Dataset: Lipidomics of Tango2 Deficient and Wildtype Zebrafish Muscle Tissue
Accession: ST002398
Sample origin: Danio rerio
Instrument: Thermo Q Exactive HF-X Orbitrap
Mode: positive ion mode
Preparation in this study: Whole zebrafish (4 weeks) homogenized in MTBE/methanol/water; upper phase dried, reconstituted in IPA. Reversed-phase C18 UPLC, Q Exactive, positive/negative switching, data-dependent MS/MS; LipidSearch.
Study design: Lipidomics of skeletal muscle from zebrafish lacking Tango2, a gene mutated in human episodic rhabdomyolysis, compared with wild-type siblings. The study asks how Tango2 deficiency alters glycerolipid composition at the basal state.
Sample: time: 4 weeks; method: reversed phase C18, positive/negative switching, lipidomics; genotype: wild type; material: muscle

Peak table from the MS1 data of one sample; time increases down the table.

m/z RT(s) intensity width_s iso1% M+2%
599.5039 934 1.3e8 20 49 -
647.5975 934 1.0e8 8 51 12
992.8648 935 1.9e8 9 62 -
369.3518 935 1.3e8 7 30 -
643.5664 935 1.1e8 8 46 -
930.8492 936 1.3e9 20 65 -
631.5664 936 6.2e8 9 46 -
966.8492 936 1.4e8 15 68 -
904.8338 938 5.3e9 9 64 21
909.7892 938 1.2e8 12 63 -
605.5506 939 2.5e9 9 44 -
878.8180 941 5.0e9 9 61 20
579.5349 942 1.6e9 9 40 9
883.7732 942 1.1e8 13 63 -
852.8022 943 1.5e9 8 58 19
607.5615 943 2.9e8 13 38 9
1032.8967 946 1.3e8 12 72 -
956.8649 947 1.5e9 8 68 24
657.5820 947 2.7e8 9 45 -
661.6133 947 2.5e8 9 46 12
599.5038 947 1.8e8 9 41 -
939.8385 947 9.8e7 8 72 27
1006.8807 948 4.9e8 8 69 -
591.5351 948 3.7e8 15 42 -
635.5976 948 2.1e8 8 45 12
573.4880 948 1.2e8 11 43 -
866.8178 950 7.6e8 13 62 19
982.8799 950 3.7e8 19 67 -
980.8650 950 3.3e8 8 65 -
565.5194 950 2.9e8 13 41 8
892.8336 953 1.7e9 13 64 21
619.5664 953 3.4e8 12 46 -
918.8493 954 1.1e9 13 64 24
944.8649 954 9.5e8 12 68 23
593.5507 954 4.9e8 13 42 9
647.5973 954 1.6e8 9 47 -
898.7876 954 1.2e8 20 - -
645.5819 955 2.0e8 9 44 -
621.5816 957 1.7e8 9 42 11
970.8805 958 5.2e8 9 73 26
1020.8964 961 2.1e8 8 71 34
994.8806 962 2.5e8 12 72 -
659.5976 963 3.8e8 13 49 -
932.8649 965 2.3e9 12 66 24
633.5819 965 8.6e8 9 45 -
937.8199 965 1.1e8 13 69 -
685.6130 965 1.1e8 19 49 -
906.8492 966 2.8e9 8 63 21
958.8806 966 1.3e9 17 66 25
605.5506 966 8.7e8 9 45 -
661.6127 966 2.6e8 12 47 -
911.8042 966 1.2e8 9 68 24
880.8334 969 1.3e9 7 62 18
607.5660 969 7.7e8 9 43 11
579.5350 969 6.8e8 8 40 9
635.5965 969 2.5e8 9 47 11
984.8962 973 6.8e8 9 68 25
1034.9121 973 2.4e8 9 78 39
689.6443 973 1.0e8 9 46 12
663.6287 974 1.4e8 8 44 11
1008.8963 975 3.0e8 8 71 -
593.5508 975 1.0e8 15 40 10
647.5976 979 3.9e8 9 45 -
920.8649 981 1.2e9 9 63 22
946.8806 981 8.8e8 13 66 25
972.8961 981 4.8e8 11 69 26
621.5819 981 3.7e8 8 44 10
675.6282 981 1.0e8 11 47 -
894.8490 982 4.8e8 8 62 21
649.6122 982 1.5e8 9 43 12
673.6131 982 1.3e8 12 50 -
998.9117 985 1.0e8 17 72 -
687.6289 989 2.1e8 16 47 -
1022.9121 989 9.9e7 8 78 -
960.8963 991 1.4e9 13 68 24
965.8510 991 9.8e7 13 70 23
661.6132 993 7.2e8 11 47 -
633.5820 993 1.4e8 9 46 -
934.8807 994 1.7e9 8 65 22
986.9119 994 4.4e8 17 71 27
939.8357 994 1.2e8 8 61 23
635.5976 995 4.8e8 8 44 11
908.8649 997 6.8e8 7 63 21
607.5664 997 1.7e8 8 41 9
663.6256 997 1.6e8 11 42 11
1012.9273 999 1.2e8 21 70 -
974.9122 1005 3.2e8 13 68 26
675.6291 1007 1.7e8 11 48 -
948.8966 1009 6.9e8 9 66 24
649.6134 1010 2.6e8 8 47 11
922.8807 1011 3.7e8 7 64 21
988.9281 1019 3.8e8 12 69 27
689.6447 1022 1.9e8 11 50 -
661.6137 1023 9.6e7 12 - -
962.9124 1025 7.1e8 9 68 25
936.8967 1026 3.9e8 7 67 23
663.6290 1026 2.5e8 9 47 11
976.9283 1039 1.4e8 13 69 24
950.9125 1043 1.0e8 8 64 22
